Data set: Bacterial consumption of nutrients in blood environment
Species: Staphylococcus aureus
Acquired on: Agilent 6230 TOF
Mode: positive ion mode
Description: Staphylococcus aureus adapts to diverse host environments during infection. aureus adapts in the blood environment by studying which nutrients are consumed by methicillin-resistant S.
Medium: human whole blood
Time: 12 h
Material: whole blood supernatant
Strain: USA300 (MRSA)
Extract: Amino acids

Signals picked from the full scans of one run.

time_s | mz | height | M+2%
698 | 265.174 | 1.6e4 | -
698 | 170.130 | 1.1e4 | -
698 | 166.598 | 9.7e3 | -
698 | 291.165 | 8.9e3 | -
698 | 391.086 | 8.8e3 | -
698 | 279.215 | 6.8e3 | -
699 | 311.143 | 1.3e4 | -
699 | 277.159 | 8.8e3 | -
699 | 138.584 | 8.2e3 | -
699 | 365.176 | 7.8e3 | -
699 | 255.111 | 7.2e3 | -
700 | 319.169 | 1.3e4 | -
700 | 151.089 | 9.6e3 | -
700 | 339.206 | 7.3e3 | -
700 | 217.013 | 6.9e3 | -
701 | 87.056 | 2.9e4 | -
701 | 722.300 | 2.2e4 | -
701 | 295.211 | 1.3e4 | -
701 | 251.118 | 1.3e4 | -
701 | 520.347 | 8.2e3 | -
701 | 260.167 | 6.7e3 | -
702 | 69.046 | 2.7e4 | -
702 | 706.326 | 2.0e4 | -
703 | 266.164 | 3.8e4 | -
703 | 108.043 | 3.3e4 | -
703 | 178.062 | 2.6e4 | -
703 | 148.133 | 1.8e4 | -
703 | 484.326 | 1.5e4 | -
703 | 136.115 | 1.1e4 | -
703 | 273.171 | 8.5e3 | -
703 | 216.017 | 8.0e3 | -
703 | 281.152 | 7.6e3 | -
703 | 194.036 | 7.6e3 | -
703 | 263.174 | 7.3e3 | -
704 | 116.115 | 3.1e4 | -
704 | 110.061 | 2.4e4 | -
704 | 210.116 | 1.2e4 | -
704 | 200.041 | 1.1e4 | -
704 | 408.309 | 7.6e3 | -
704 | 193.039 | 7.0e3 | -
705 | 200.179 | 3.4e4 | -
705 | 295.154 | 1.7e4 | -
705 | 165.105 | 1.7e4 | -
705 | 355.285 | 1.4e4 | -
705 | 177.147 | 1.0e4 | -
705 | 287.101 | 7.8e3 | -
705 | 168.106 | 7.8e3 | -
705 | 505.191 | 7.7e3 | -
705 | 369.233 | 7.2e3 | -
705 | 297.148 | 6.9e3 | -
706 | 158.156 | 1.7e4 | -
706 | 355.276 | 1.3e4 | -
706 | 293.167 | 1.2e4 | -
706 | 327.140 | 9.1e3 | -
706 | 80.949 | 7.6e3 | -
707 | 311.149 | 1.3e4 | -
708 | 447.150 | 9.6e3 | -
708 | 424.290 | 7.6e3 | -
709 | 235.141 | 7.9e3 | -
709 | 507.223 | 7.2e3 | -
710 | 198.125 | 8.9e3 | -
710 | 264.192 | 7.1e3 | -
711 | 115.087 | 2.2e4 | -
711 | 231.148 | 2.1e4 | -
711 | 171.056 | 1.7e4 | -
711 | 323.174 | 1.5e4 | -
711 | 681.324 | 1.1e4 | -
711 | 196.108 | 8.0e3 | -
711 | 429.301 | 7.4e3 | -
711 | 251.184 | 6.7e3 | -
712 | 513.249 | 2.2e4 | -
712 | 473.345 | 2.2e4 | -
712 | 520.253 | 1.2e4 | -
712 | 604.293 | 1.2e4 | -
712 | 509.259 | 1.1e4 | -
712 | 612.291 | 1.0e4 | -
712 | 688.334 | 9.7e3 | -
712 | 864.423 | 9.3e3 | -
712 | 849.406 | 8.4e3 | -
712 | 733.323 | 7.6e3 | -
712 | 772.369 | 7.6e3 | -
712 | 495.144 | 7.5e3 | -
712 | 462.218 | 7.0e3 | -
713 | 696.339 | 1.4e4 | -
713 | 485.262 | 1.4e4 | -
713 | 763.327 | 8.9e3 | -
713 | 881.369 | 8.0e3 | -
713 | 952.391 | 8.0e3 | -
714 | 265.181 | 1.4e4 | -
714 | 144.121 | 7.1e3 | -
715 | 150.131 | 3.0e4 | -
715 | 188.195 | 1.7e4 | -
715 | 189.061 | 1.5e4 | -
715 | 264.195 | 8.0e3 | -
715 | 267.136 | 7.3e3 | -
716 | 176.128 | 2.2e4 | -
716 | 103.093 | 1.8e4 | -
716 | 310.198 | 1.5e4 | -
716 | 668.359 | 1.0e4 | -
716 | 365.182 | 9.6e3 | -
